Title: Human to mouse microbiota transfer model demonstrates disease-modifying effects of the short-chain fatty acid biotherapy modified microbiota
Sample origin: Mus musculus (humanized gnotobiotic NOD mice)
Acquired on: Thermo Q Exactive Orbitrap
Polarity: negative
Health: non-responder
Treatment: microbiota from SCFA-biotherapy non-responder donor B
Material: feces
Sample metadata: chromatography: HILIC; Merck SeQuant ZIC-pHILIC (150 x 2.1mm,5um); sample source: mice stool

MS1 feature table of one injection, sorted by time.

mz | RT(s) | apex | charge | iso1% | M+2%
174.0487 | 470 | 5.3e5 | - | - | -
226.0178 | 470 | 3.6e5 | - | - | -
368.1344 | 470 | 3.6e5 | - | - | -
491.1251 | 471 | 1.7e6 | - | - | -
129.0556 | 471 | 1.6e6 | - | - | -
181.0688 | 471 | 1.2e6 | - | - | -
363.1451 | 471 | 1.0e6 | - | - | -
426.1606 | 471 | 5.0e5 | - | - | -
165.0789 | 471 | 4.4e5 | - | - | -
757.3095 | 471 | 3.9e5 | - | - | -
338.1833 | 471 | 3.6e5 | - | - | -
141.0557 | 471 | 2.5e5 | - | - | -
211.0722 | 472 | 1.6e6 | - | - | -
137.0355 | 472 | 7.8e5 | - | - | -
165.0410 | 472 | 6.7e5 | - | - | -
165.0691 | 472 | 4.7e5 | - | - | -
441.1884 | 472 | 4.6e5 | - | - | -
196.0717 | 472 | 4.1e5 | - | - | -
384.1289 | 472 | 2.9e5 | - | - | -
119.0500 | 473 | 2.4e6 | - | - | -
432.1223 | 473 | 2.2e6 | 1 | 24 | -
217.6008 | 473 | 7.2e5 | - | - | -
228.0336 | 473 | 6.4e5 | - | - | -
271.1178 | 473 | 3.1e5 | - | - | -
189.0555 | 474 | 6.4e5 | - | - | -
349.1502 | 474 | 6.3e5 | - | - | -
203.0352 | 474 | 5.7e5 | - | - | -
122.0328 | 474 | 3.6e5 | - | - | -
218.0126 | 475 | 1.2e6 | - | - | -
394.1129 | 475 | 3.2e5 | - | - | -
325.1404 | 475 | 2.9e5 | - | - | -
232.1146 | 476 | 6.7e5 | - | - | -
153.0304 | 476 | 6.6e5 | - | - | -
282.2519 | 476 | 6.5e5 | - | - | -
187.0382 | 476 | 4.0e5 | - | - | -
288.1083 | 476 | 3.5e5 | - | - | -
332.0618 | 476 | 3.3e5 | - | - | -
303.1449 | 476 | 3.3e5 | - | - | -
317.1358 | 476 | 3.2e5 | - | - | -
298.0926 | 476 | 3.0e5 | - | - | -
318.1090 | 477 | 2.0e6 | - | - | -
262.0859 | 477 | 1.2e6 | - | - | -
420.1980 | 477 | 5.8e5 | - | - | -
109.0406 | 477 | 4.6e5 | - | - | -
201.0226 | 477 | 3.9e5 | - | - | -
236.0922 | 477 | 3.6e5 | - | - | -
203.0833 | 477 | 3.5e5 | - | - | -
238.0356 | 477 | 3.4e5 | - | - | -
357.0815 | 477 | 3.1e5 | - | - | -
185.0566 | 477 | 3.1e5 | - | - | -
226.0828 | 477 | 2.7e5 | - | - | -
253.1081 | 478 | 1.1e6 | - | - | -
240.0602 | 478 | 1.0e6 | - | - | -
271.0712 | 478 | 5.9e5 | - | - | -
261.0981 | 478 | 5.0e5 | - | - | -
403.1233 | 478 | 4.3e5 | - | - | -
219.0889 | 478 | 3.1e5 | - | - | -
179.0711 | 478 | 3.1e5 | - | - | -
350.0257 | 478 | 2.5e5 | - | - | -
139.0035 | 478 | 8.0e5 | - | - | -
358.1981 | 478 | 7.7e5 | - | - | -
401.0866 | 478 | 6.8e5 | - | - | -
453.1009 | 478 | 4.4e5 | - | - | -
254.1141 | 478 | 4.3e5 | - | - | -
118.0410 | 478 | 3.6e5 | - | - | -
188.0927 | 479 | 1.9e6 | - | - | -
181.0175 | 479 | 1.3e6 | - | - | -
554.1396 | 479 | 9.9e5 | - | - | -
234.0883 | 479 | 4.8e5 | - | - | -
269.1144 | 479 | 4.6e5 | - | - | -
194.0462 | 479 | 3.7e5 | - | - | -
172.0402 | 479 | 3.2e5 | - | - | -
382.1146 | 479 | 3.0e5 | - | - | -
163.0400 | 479 | 2.6e5 | - | - | -
293.0665 | 479 | 2.6e5 | - | - | -
240.0984 | 479 | 2.5e5 | - | - | -
288.1557 | 480 | 2.0e6 | - | - | -
193.0980 | 480 | 4.9e5 | - | - | -
291.0488 | 480 | 4.5e5 | - | - | -
218.0935 | 480 | 2.8e5 | - | - | -
248.0929 | 480 | 2.7e5 | - | - | -
323.1240 | 481 | 1.9e6 | 1 | 21 | -
329.1827 | 481 | 1.1e6 | - | - | -
128.0716 | 481 | 5.9e5 | - | - | -
117.0555 | 481 | 4.5e5 | - | - | -
421.1837 | 481 | 4.2e5 | - | - | -
302.0595 | 481 | 3.7e5 | - | - | -
398.1422 | 481 | 3.4e5 | - | - | -
191.0357 | 481 | 3.4e5 | - | - | -
201.1132 | 481 | 2.7e5 | - | - | -
190.0702 | 482 | 1.2e6 | - | - | -
267.1458 | 482 | 1.0e6 | - | - | -
361.1290 | 482 | 6.0e5 | - | - | -
178.5954 | 482 | 4.3e5 | - | - | -
282.0289 | 482 | 4.2e5 | - | - | -
399.1428 | 482 | 3.3e5 | - | - | -
266.0899 | 482 | 3.0e5 | - | - | -
333.0074 | 483 | 1.6e6 | - | - | -
230.0760 | 483 | 7.8e5 | - | - | -
125.8997 | 483 | 7.4e5 | - | - | -
